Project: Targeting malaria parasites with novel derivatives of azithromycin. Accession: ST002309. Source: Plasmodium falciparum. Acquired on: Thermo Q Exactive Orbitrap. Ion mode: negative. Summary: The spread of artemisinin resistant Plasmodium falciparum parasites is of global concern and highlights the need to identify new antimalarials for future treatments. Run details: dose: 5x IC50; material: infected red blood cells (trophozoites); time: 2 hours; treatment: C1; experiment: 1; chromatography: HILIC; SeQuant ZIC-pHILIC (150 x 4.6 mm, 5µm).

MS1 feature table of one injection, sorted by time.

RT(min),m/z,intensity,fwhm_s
12.77,519.941,6.1e4,22
12.77,533.384,5.3e4,13
12.77,586.367,5.0e4,13
12.77,239.140,3.8e4,40
12.77,625.905,3.7e4,6
12.79,619.351,6.3e4,13
12.79,566.369,6.2e4,15
12.79,453.970,5.3e4,14
12.79,943.799,3.4e4,14
12.81,407.422,1.2e5,17
12.81,242.041,8.8e4,16
12.81,308.013,8.3e4,17
12.81,639.352,5.6e4,8
12.81,672.334,5.2e4,12
12.81,919.698,3.9e4,9
12.81,204.913,3.7e4,7
12.81,692.332,3.6e4,14
12.82,473.860,1.3e5,78
12.82,427.419,1.1e5,16
12.82,789.782,3.8e4,8
12.82,513.390,3.7e4,17
12.82,100.974,3.7e4,8
12.82,100.998,3.4e4,6
12.84,181.071,1.3e5,35
12.84,354.441,9.9e4,16
12.84,303.909,7.9e4,20
12.84,348.005,5.4e4,13
12.84,321.049,3.7e4,11
12.84,851.781,3.6e4,8
12.84,460.906,3.6e4,13
12.84,878.209,3.6e4,8
12.85,480.402,4.6e4,11
12.87,374.437,8.4e4,17
12.87,169.098,7.4e4,103
12.87,813.733,5.3e4,18
12.87,724.774,4.9e4,8
12.89,232.094,2.4e5,24
12.89,273.121,5.7e4,16
12.89,156.943,4.1e4,19
12.89,661.450,4.0e4,9
12.92,179.056,9.4e4,14
12.92,413.976,6.8e4,19
12.92,381.203,3.5e4,5
12.97,820.781,3.7e4,15
12.98,405.096,1.4e5,15
13.00,758.775,5.3e4,25
13.00,433.970,4.1e4,12
13.00,727.779,4.1e4,10
13.00,221.155,4.0e4,13
13.00,855.725,3.9e4,25
13.02,466.956,4.2e4,7
13.03,134.048,5.6e4,16
13.03,145.062,3.6e4,16
13.05,444.247,4.7e4,19
13.05,822.754,4.6e4,8
13.06,201.088,1.1e5,14
13.06,397.861,5.5e4,28
13.11,161.057,8.7e4,17
13.13,325.116,1.9e5,14
13.15,373.885,4.9e4,11
13.15,683.816,4.4e4,14
13.16,176.057,1.0e5,16
13.16,96.970,5.6e4,49
13.16,450.842,3.4e4,23
13.18,417.858,4.3e4,27
13.19,326.119,3.5e4,11
13.21,487.253,7.3e4,15
13.21,652.792,6.5e4,45
13.23,94.981,2.1e5,153
13.23,246.062,1.3e5,13
13.23,290.088,9.0e4,14
13.23,202.084,6.5e4,19
13.23,436.844,4.1e4,18
13.24,288.157,7.2e4,67
13.26,344.878,5.6e4,27
13.26,210.081,4.0e4,19
13.28,268.105,9.1e4,15
13.28,417.976,4.8e4,19
13.28,758.755,4.5e4,25
13.28,483.948,3.8e4,24
13.28,500.822,3.5e4,6
13.29,526.840,9.7e4,12
13.29,376.865,5.4e4,16
13.29,165.040,5.4e4,23
13.29,408.855,5.1e4,22
13.29,364.874,4.5e4,27
13.31,291.896,5.4e4,23
13.31,245.114,5.1e4,19
13.31,355.873,5.0e4,14
13.31,328.879,3.9e4,12
13.32,652.784,6.5e4,17
13.32,266.149,3.9e4,15
13.34,589.912,3.5e4,32
13.36,306.141,3.6e4,13
13.37,175.072,2.8e5,15
13.37,277.145,4.2e4,35
13.39,328.149,6.6e4,16
13.39,172.036,6.5e4,16
13.39,372.113,5.1e4,14
13.39,416.842,4.5e4,31
13.39,238.913,3.7e4,6
13.41,191.067,2.1e5,17
13.41,345.080,7.0e4,15
13.41,512.400,4.0e4,8
13.41,501.409,3.7e4,6
13.41,171.030,3.6e4,9
13.41,505.992,3.4e4,24
13.42,406.435,8.5e4,11
13.42,533.254,4.9e4,38
13.42,531.256,4.9e4,38
13.42,394.852,3.7e4,13
13.42,356.046,3.6e4,11
13.44,353.453,1.0e5,9
13.44,584.454,6.4e4,11
13.44,373.449,6.1e4,11
13.44,377.983,6.1e4,38
13.44,668.438,5.4e4,5
13.44,732.410,4.7e4,6
13.44,395.443,4.1e4,8
13.44,448.426,4.0e4,12
13.45,96.970,2.2e5,6
13.45,741.502,9.1e4,71
13.45,300.471,7.9e4,10
13.45,459.418,7.1e4,10
13.45,500.472,6.0e4,11
13.45,342.462,5.4e4,11
13.45,679.428,5.0e4,8
13.45,468.001,4.4e4,11
13.45,244.906,4.2e4,10
13.45,721.420,4.1e4,7
13.45,227.167,3.8e4,12
13.45,426.432,3.7e4,13
13.45,452.021,3.5e4,8
13.47,531.472,1.3e5,10
13.47,495.984,9.9e4,10
13.47,626.445,6.3e4,9
13.47,573.462,6.2e4,8
13.47,604.463,5.1e4,10
13.47,517.966,5.1e4,12
13.47,936.005,4.3e4,9
13.47,551.480,4.0e4,8
13.47,657.446,3.8e4,6
13.49,679.503,5.8e4,48
13.49,320.467,5.8e4,9
13.49,637.437,4.8e4,6
13.49,380.191,4.4e4,13
13.49,553.454,4.0e4,8
13.49,710.427,3.5e4,8
13.50,368.038,2.8e5,14
13.50,542.464,1.1e5,8
13.50,390.020,1.0e5,13
13.50,134.048,8.1e4,14
13.50,430.013,7.2e4,10
13.50,509.490,6.0e4,13
13.50,562.470,5.7e4,9
13.50,593.474,4.4e4,9
13.50,481.240,3.7e4,11
13.52,478.490,2.5e5,12
13.52,489.481,2.0e5,10
13.52,520.481,1.1e5,11
13.52,125.900,9.5e4,45
13.52,788.051,8.7e4,10
13.52,143.035,6.3e4,26
13.52,392.855,5.8e4,15
13.52,568.040,4.1e4,8
13.52,427.494,4.0e4,7
13.53,746.057,2.6e5,11
13.53,830.042,1.8e5,10
13.53,467.500,1.7e5,10
13.53,436.499,1.5e5,11
13.53,777.059,1.0e5,10
13.53,454.487,6.3e4,11
13.53,914.022,6.2e4,12
13.53,724.577,5.2e4,6
13.53,425.508,4.8e4,9
13.53,227.202,3.9e4,25
13.53,595.447,3.8e4,11
13.53,819.048,3.7e4,7
13.55,808.059,1.3e5,11
13.55,706.065,1.3e5,12
13.55,286.891,1.3e5,14
13.55,852.023,9.2e4,12
13.55,768.042,8.6e4,11
13.55,447.490,5.3e4,14
13.55,892.039,4.9e4,9
13.55,538.469,4.4e4,6
13.55,830.543,4.3e4,3
13.55,458.827,3.7e4,10
13.57,352.862,1.1e5,11
13.57,507.468,6.9e4,10
13.57,549.460,5.8e4,11
13.57,465.478,5.2e4,5
13.57,288.888,5.1e4,8
13.57,728.049,4.7e4,9
13.57,560.451,4.2e4,9
13.57,1009.166,3.9e4,10
13.57,129.019,3.7e4,5
13.58,735.068,1.0e5,10
13.58,662.251,4.8e4,7
13.58,257.612,4.1e4,4
13.58,159.066,4.0e4,19
13.60,123.902,1.5e5,130
13.60,496.478,8.0e4,5
13.60,806.035,7.6e4,10
13.60,248.895,7.4e4,13
13.60,662.009,7.1e4,6
13.60,259.105,6.0e4,12
13.60,508.468,4.7e4,5
13.60,354.859,4.7e4,4
13.60,122.033,3.7e4,11
13.60,518.460,3.4e4,5
13.61,246.898,2.1e5,13
13.61,742.043,1.9e5,10
13.61,182.923,1.1e5,14
13.61,744.044,9.7e4,11
13.61,540.012,6.8e4,13
13.61,525.457,5.7e4,5
13.61,1005.148,4.7e4,9
13.61,248.033,3.5e4,12
13.63,516.231,6.0e4,13
13.63,993.656,4.9e4,9
13.63,408.012,4.6e4,9
13.63,866.017,4.3e4,8
13.63,165.527,4.1e4,9
13.63,394.186,4.0e4,8
13.63,1015.640,3.6e4,4
13.63,314.633,3.5e4,7
13.65,619.995,1.9e5,10
13.65,782.034,1.9e5,10
13.65,158.944,1.5e5,12
13.65,92.928,1.3e5,5
13.65,140.934,1.1e5,13
13.65,804.023,7.5e4,10
13.65,1033.624,6.3e4,8
13.65,753.055,5.3e4,10
13.65,404.014,4.1e4,5
13.65,763.037,3.7e4,6
13.65,115.004,3.5e4,9
13.66,238.885,1.1e5,11
13.66,304.857,9.0e4,10
13.66,1004.648,8.5e4,5
13.66,743.045,7.9e4,10
13.66,142.931,4.5e4,12
13.66,762.036,3.9e4,7
13.66,1075.600,3.7e4,4
13.68,240.882,9.5e4,11
13.68,1062.603,6.3e4,7
13.68,677.954,6.2e4,6
13.68,117.019,4.4e4,4
13.68,841.990,4.0e4,7
13.68,344.849,3.8e4,7
13.68,306.854,3.5e4,11
13.69,800.001,7.6e4,8
13.69,160.941,6.2e4,11
13.69,745.044,4.6e4,6
13.69,121.041,3.8e4,8
13.71,198.892,2.5e5,9
13.71,258.848,1.7e5,9
13.71,802.001,5.9e4,9
13.71,857.960,5.8e4,7
13.71,260.845,5.7e4,7
13.71,679.950,3.7e4,6
13.71,783.027,3.6e4,6
13.73,200.889,1.4e5,11
13.73,1092.583,5.8e4,6
13.73,859.956,4.8e4,9
13.73,1063.605,4.6e4,9
13.73,1091.581,4.5e4,6
13.73,298.841,4.2e4,8
13.73,314.810,3.5e4,6
13.74,491.309,1.6e5,21
13.74,256.851,1.5e5,9
13.74,190.879,1.5e5,11
13.74,192.876,1.3e5,11
13.74,630.274,1.1e5,15
13.74,134.918,9.4e4,13
13.74,194.873,5.9e4,10
13.74,316.807,4.6e4,7
13.74,516.278,4.0e4,11
13.76,837.976,2.0e5,9
13.76,248.838,1.9e5,10
13.76,835.978,1.6e5,11
13.76,181.072,1.4e5,17
13.76,136.892,1.0e5,21
13.76,953.890,1.0e5,9
13.76,893.937,9.5e4,8
13.76,897.931,8.8e4,9
13.76,487.232,6.1e4,8
13.76,147.030,5.9e4,12
13.76,306.796,4.7e4,10
13.77,252.832,1.5e5,10
13.77,199.805,1.4e5,10
13.77,305.045,9.3e4,26
13.77,294.180,7.3e4,121
13.77,120.949,6.7e4,28
13.77,336.168,6.0e4,15
13.77,332.846,5.0e4,7
13.77,221.155,4.9e4,21
13.77,272.843,4.7e4,7
13.77,154.037,4.4e4,9
13.77,330.156,4.1e4,13
13.79,134.895,2.7e5,61
13.79,250.835,2.5e5,10
13.79,118.952,1.7e5,31
13.79,264.138,1.5e5,14
13.79,308.793,7.9e4,11
13.79,237.125,7.7e4,17
13.79,310.790,7.4e4,6
13.79,162.839,7.2e4,6
13.79,224.056,6.7e4,10
13.79,334.843,6.4e4,11
13.79,417.180,5.3e4,13
13.79,597.387,4.9e4,13
13.79,233.103,4.3e4,13
13.79,162.023,4.2e4,10
13.79,939.641,4.2e4,10
13.79,157.051,4.1e4,7
13.79,202.072,4.0e4,5
13.79,1069.806,3.8e4,6
13.79,336.840,3.8e4,10
13.79,234.869,3.5e4,7
13.79,201.802,3.5e4,5
13.80,212.887,1.6e5,12
13.80,211.084,1.5e5,17
13.80,214.884,1.5e5,14
13.80,895.934,1.3e5,11
13.80,132.921,1.3e5,14
13.80,331.150,8.9e4,10
13.80,1013.848,8.0e4,6
13.80,951.895,5.9e4,8
13.80,1011.852,5.4e4,7
13.80,182.010,4.6e4,17
13.80,307.115,4.4e4,6
13.80,1129.768,4.2e4,8
13.80,700.283,4.2e4,5
13.80,641.326,4.0e4,6
13.80,1071.806,4.0e4,9
13.80,254.829,3.9e4,5
13.80,187.098,3.8e4,16
13.80,345.142,3.7e4,10
13.80,236.866,3.6e4,7
13.80,173.046,3.6e4,15
13.82,130.957,9.9e4,9
13.82,275.054,7.8e4,19
13.82,210.932,7.0e4,11
13.82,170.997,6.7e4,16
13.82,120.045,6.2e4,6
13.82,955.889,6.2e4,8
13.82,371.219,5.8e4,12
13.82,229.048,5.2e4,8
13.82,171.066,4.9e4,16
13.82,270.846,4.8e4,10
13.82,274.792,4.3e4,18
13.82,286.912,3.6e4,5
13.82,671.304,3.5e4,7
13.82,469.064,3.5e4,7
13.82,203.093,3.4e4,9
13.84,208.935,1.6e5,14
13.84,245.044,1.3e5,13
13.84,119.947,8.7e4,12
13.84,205.073,5.2e4,17
13.84,132.954,4.0e4,11
13.84,158.046,3.7e4,10
13.84,217.119,3.5e4,10
13.85,165.040,1.5e5,15
13.85,96.980,1.1e5,8
13.85,96.964,7.9e4,17
13.85,214.836,7.6e4,19
13.85,421.931,7.0e4,21
13.85,176.057,6.8e4,11
13.85,189.077,6.0e4,13
13.85,318.096,5.8e4,14
13.85,794.423,5.7e4,8
13.85,247.040,5.2e4,20
13.85,216.881,4.9e4,14
13.85,98.978,4.7e4,11
13.85,193.018,4.5e4,18
13.85,492.721,4.4e4,11
13.85,498.640,4.4e4,7
13.85,224.166,4.3e4,17
13.85,121.944,3.9e4,8
13.85,429.808,3.7e4,9
13.85,484.808,3.6e4,14
13.87,245.089,2.3e5,16
13.87,386.715,1.8e5,18
13.87,444.674,1.7e5,17
13.87,504.630,1.2e5,15
13.87,500.635,1.2e5,13
13.87,446.671,1.1e5,18
13.87,388.712,9.3e4,17
13.87,378.098,8.8e4,21
13.87,289.057,5.4e4,10
13.87,481.886,4.6e4,16
13.87,796.420,4.2e4,10
13.87,539.845,3.8e4,21
13.87,495.680,3.5e4,6
13.89,272.795,2.3e5,28
13.89,330.754,1.5e5,22
13.89,442.677,1.4e5,16
13.89,562.588,1.1e5,12
